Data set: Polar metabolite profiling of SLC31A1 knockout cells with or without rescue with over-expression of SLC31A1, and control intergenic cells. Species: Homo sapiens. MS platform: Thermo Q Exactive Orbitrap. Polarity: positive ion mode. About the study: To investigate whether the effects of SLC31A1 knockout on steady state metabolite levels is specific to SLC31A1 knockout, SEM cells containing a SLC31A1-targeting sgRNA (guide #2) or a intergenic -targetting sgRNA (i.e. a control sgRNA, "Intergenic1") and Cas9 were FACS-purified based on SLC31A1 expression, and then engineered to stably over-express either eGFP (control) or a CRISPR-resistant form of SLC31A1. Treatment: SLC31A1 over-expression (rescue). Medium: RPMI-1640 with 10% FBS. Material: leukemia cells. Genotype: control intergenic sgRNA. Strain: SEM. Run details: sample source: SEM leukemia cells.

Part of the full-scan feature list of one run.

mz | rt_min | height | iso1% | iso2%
120.065 | 8.87 | 8.6e7 | 4 | -
104.107 | 8.87 | 8.0e7 | - | -
125.076 | 8.87 | 2.1e7 | - | -
86.060 | 8.87 | 2.0e7 | - | -
102.055 | 8.87 | 1.6e7 | 5 | -
440.061 | 8.87 | 1.0e7 | - | -
74.060 | 8.87 | 8.6e6 | 4 | -
717.062 | 8.87 | 4.4e6 | - | -
124.999 | 8.87 | 3.9e6 | - | -
233.077 | 8.90 | 1.4e7 | - | -
132.070 | 8.90 | 3.6e6 | 17 | 95
132.066 | 8.92 | 5.6e8 | 5 | 1
156.077 | 8.92 | 1.2e8 | 6 | 1
165.088 | 8.92 | 1.1e8 | - | -
362.084 | 8.92 | 5.7e7 | 9 | 3
110.071 | 8.92 | 2.0e7 | 5 | -
118.079 | 8.92 | 1.6e7 | - | -
284.106 | 8.92 | 1.5e7 | 13 | -
361.087 | 8.92 | 1.3e7 | - | -
114.055 | 8.92 | 1.0e7 | 7 | -
262.103 | 8.92 | 7.1e6 | 18 | -
164.085 | 8.92 | 4.3e6 | - | -
283.110 | 8.92 | 3.7e6 | - | -
258.110 | 8.95 | 2.3e9 | 9 | 1
132.076 | 8.95 | 2.8e8 | 4 | 1
104.107 | 8.95 | 2.6e8 | 5 | -
441.163 | 8.95 | 2.8e7 | 22 | 3
336.088 | 8.95 | 2.7e7 | 7 | -
280.092 | 8.95 | 1.2e7 | 10 | -
184.073 | 8.95 | 8.2e6 | 7 | -
432.144 | 8.95 | 8.1e6 | - | -
259.108 | 8.95 | 6.5e6 | - | -
129.066 | 8.97 | 1.3e7 | - | -
94.062 | 9.00 | 4.1e6 | - | -
90.055 | 9.03 | 2.5e7 | 4 | -
333.086 | 9.05 | 8.0e7 | 12 | 5
129.066 | 9.05 | 1.7e7 | 7 | -
355.068 | 9.05 | 6.7e6 | 13 | 7
265.112 | 9.08 | 1.2e7 | 13 | -
118.079 | 9.08 | 6.2e6 | - | -
83.060 | 9.08 | 4.8e6 | - | -
132.102 | 9.13 | 1.5e7 | - | -
155.045 | 9.13 | 3.6e6 | - | -
84.044 | 9.21 | 1.5e7 | - | -
101.071 | 9.21 | 4.1e6 | - | -
170.058 | 9.24 | 6.5e7 | 4 | 1
146.092 | 9.24 | 1.5e7 | 5 | -
348.070 | 9.24 | 5.0e6 | 8 | -
173.056 | 9.27 | 1.6e7 | 7 | -
126.022 | 9.27 | 3.7e6 | - | -
169.058 | 9.29 | 5.0e6 | - | -
147.076 | 9.32 | 5.8e8 | 0 | 1
130.050 | 9.32 | 4.9e8 | 6 | 1
148.080 | 9.32 | 3.3e7 | 2 | 1
664.117 | 9.32 | 2.4e7 | 25 | 6
84.044 | 9.32 | 2.3e7 | 6 | -
171.076 | 9.32 | 1.7e7 | 7 | -
101.071 | 9.32 | 8.8e6 | 5 | -
148.073 | 9.35 | 4.6e6 | - | -
147.070 | 9.35 | 4.0e6 | - | -
130.045 | 9.35 | 3.5e6 | - | -
133.061 | 9.40 | 4.4e7 | 6 | -
123.055 | 9.40 | 8.0e6 | 5 | -
126.022 | 9.43 | 3.7e7 | 2 | 5
133.061 | 9.48 | 6.7e7 | 4 | 1
361.183 | 9.48 | 5.4e6 | 15 | -
87.055 | 9.48 | 5.2e6 | 3 | -
83.060 | 9.48 | 4.0e6 | - | -
146.165 | 9.50 | 1.6e7 | 8 | -
165.088 | 9.50 | 1.2e7 | - | -
90.055 | 9.50 | 9.8e6 | 3 | -
87.044 | 9.50 | 4.6e6 | - | -
116.034 | 9.50 | 3.7e6 | - | -
104.071 | 9.53 | 3.7e7 | 5 | -
87.044 | 9.58 | 6.7e6 | 5 | -
86.060 | 9.58 | 6.5e6 | 4 | -
118.086 | 9.61 | 1.4e7 | 6 | -
74.096 | 9.61 | 8.6e6 | - | -
171.113 | 9.61 | 4.1e6 | - | -
131.118 | 9.66 | 3.2e7 | 6 | -
132.102 | 9.66 | 1.9e7 | 7 | -
114.091 | 9.69 | 1.7e7 | 8 | -
298.097 | 9.69 | 1.0e7 | 13 | 6
83.060 | 9.69 | 4.0e6 | - | -
399.145 | 9.72 | 6.7e7 | 15 | 4
106.050 | 9.74 | 1.1e7 | 6 | -
76.039 | 9.74 | 4.6e6 | - | -
216.063 | 9.77 | 1.2e7 | - | -
184.064 | 9.80 | 2.4e7 | - | -
102.055 | 9.80 | 1.2e7 | - | -
395.161 | 9.80 | 3.7e6 | - | -
184.062 | 9.82 | 9.8e6 | - | -
184.087 | 9.82 | 5.1e6 | - | -
184.141 | 9.82 | 4.8e6 | - | -
154.074 | 9.82 | 3.8e6 | - | -
222.029 | 9.82 | 3.6e6 | - | -
184.082 | 9.85 | 2.5e7 | - | -
84.044 | 9.85 | 1.9e7 | 4 | -
389.121 | 9.85 | 4.3e6 | - | -
184.073 | 9.88 | 3.6e9 | 6 | 1
367.139 | 9.88 | 4.8e8 | 10 | 2
148.060 | 9.88 | 3.9e8 | 5 | 1
130.050 | 9.88 | 1.0e8 | 6 | -
206.055 | 9.88 | 1.9e7 | 6 | -
125.000 | 9.88 | 1.6e7 | - | -
427.106 | 9.88 | 1.5e7 | - | -
550.206 | 9.88 | 1.3e7 | 19 | -
185.070 | 9.88 | 1.2e7 | - | -
339.108 | 9.88 | 7.1e6 | 15 | -
98.984 | 9.88 | 4.3e6 | - | -
184.065 | 9.90 | 2.6e7 | - | -
104.107 | 9.90 | 5.3e6 | 9 | -
156.042 | 9.90 | 3.5e6 | - | -
184.058 | 9.93 | 3.9e6 | - | -
184.080 | 9.96 | 1.4e7 | - | -
262.051 | 9.98 | 7.2e7 | 4 | 4
74.096 | 9.98 | 5.2e6 | - | -
136.060 | 10.04 | 9.1e6 | 6 | -
688.136 | 10.04 | 6.7e6 | 34 | 11
505.069 | 10.09 | 1.5e8 | 21 | 7
508.073 | 10.09 | 1.1e7 | 15 | 6
527.052 | 10.09 | 4.0e6 | 24 | -
132.102 | 10.14 | 1.8e7 | 6 | -
428.037 | 10.14 | 1.5e7 | 11 | 4
114.091 | 10.14 | 7.1e6 | - | -
250.092 | 10.22 | 8.1e6 | 9 | -
83.060 | 10.22 | 4.0e6 | - | -
104.107 | 10.22 | 3.7e6 | 5 | -
166.071 | 10.30 | 8.4e7 | 6 | 1
608.089 | 10.33 | 8.3e6 | 17 | 5
245.113 | 10.33 | 5.8e6 | 10 | -
204.087 | 10.33 | 5.1e6 | 9 | 4
185.056 | 10.38 | 4.8e6 | 8 | -
231.098 | 10.54 | 5.5e6 | 10 | -
188.176 | 10.68 | 1.1e7 | 9 | -
263.124 | 10.73 | 7.0e6 | 11 | -
118.086 | 10.78 | 5.9e6 | - | -
132.102 | 10.89 | 1.1e7 | - | -
171.113 | 10.92 | 4.2e6 | 9 | -
706.227 | 10.97 | 4.6e6 | - | -
706.084 | 10.97 | 4.6e6 | - | -
618.074 | 10.97 | 3.8e6 | - | -
706.370 | 10.97 | 3.5e6 | - | -
617.949 | 10.97 | 3.4e6 | - | -
184.073 | 10.99 | 2.7e8 | 5 | 1
262.051 | 10.99 | 1.5e7 | 4 | 3
147.076 | 10.99 | 7.0e6 | - | -
508.003 | 11.07 | 7.4e7 | 11 | 3
212.095 | 11.07 | 3.6e7 | - | -
529.972 | 11.07 | 2.5e7 | 24 | 14
570.999 | 11.07 | 1.2e7 | 26 | 16
140.082 | 11.15 | 1.2e7 | - | -
130.050 | 11.15 | 1.1e7 | 6 | -
74.096 | 11.15 | 9.0e6 | - | -
405.010 | 11.18 | 6.4e6 | 10 | 2
422.036 | 11.18 | 3.7e6 | 9 | 4
247.094 | 11.26 | 3.5e6 | 11 | -
148.060 | 11.29 | 3.3e7 | 5 | -
291.130 | 11.31 | 7.5e6 | 10 | -
136.062 | 11.34 | 2.5e7 | 5 | -
157.170 | 11.37 | 5.1e6 | - | -
305.098 | 11.45 | 1.3e7 | 11 | 2
327.080 | 11.45 | 9.2e6 | 12 | 2
350.156 | 11.45 | 7.5e6 | 14 | 2
203.150 | 11.45 | 6.8e6 | - | -
709.935 | 11.45 | 6.7e6 | 5 | -
710.079 | 11.45 | 5.8e6 | - | -
710.222 | 11.45 | 4.6e6 | 5 | -
362.119 | 11.45 | 3.7e6 | 14 | -
827.923 | 11.45 | 3.5e6 | 116 | -
709.792 | 11.47 | 4.5e6 | - | -
828.090 | 11.47 | 4.5e6 | 57 | -
242.642 | 11.50 | 9.9e6 | 24 | -
277.103 | 11.53 | 4.6e6 | 11 | -
113.107 | 11.66 | 3.5e6 | - | -
613.160 | 11.96 | 1.0e7 | 24 | 9
148.060 | 11.98 | 1.5e7 | 6 | -
184.073 | 12.01 | 4.0e7 | 6 | -
130.050 | 12.01 | 6.8e6 | 5 | -
262.051 | 12.01 | 6.1e6 | 4 | 3
484.976 | 12.12 | 1.0e7 | 10 | 3
502.003 | 12.12 | 6.4e6 | 11 | 4
506.944 | 12.12 | 4.2e6 | 23 | 17
547.972 | 12.12 | 3.6e6 | 25 | 14
74.096 | 12.17 | 8.8e6 | - | -
189.160 | 12.20 | 3.8e6 | 11 | -
74.097 | 12.22 | 6.6e6 | - | -
483.992 | 12.41 | 6.0e6 | 10 | 3
74.096 | 12.47 | 9.4e6 | - | -
132.102 | 12.55 | 8.0e6 | - | -
116.071 | 12.57 | 6.4e6 | 6 | 2
133.097 | 12.57 | 6.1e6 | 5 | -
74.096 | 12.71 | 7.8e6 | - | -
132.102 | 12.76 | 7.6e6 | - | -
146.165 | 12.82 | 1.1e7 | 8 | -
161.128 | 12.82 | 9.9e6 | 8 | -
144.102 | 12.82 | 3.8e6 | 7 | -
74.096 | 12.84 | 9.2e6 | - | -
523.998 | 13.06 | 5.6e6 | 12 | 3
74.096 | 13.47 | 7.7e6 | - | -
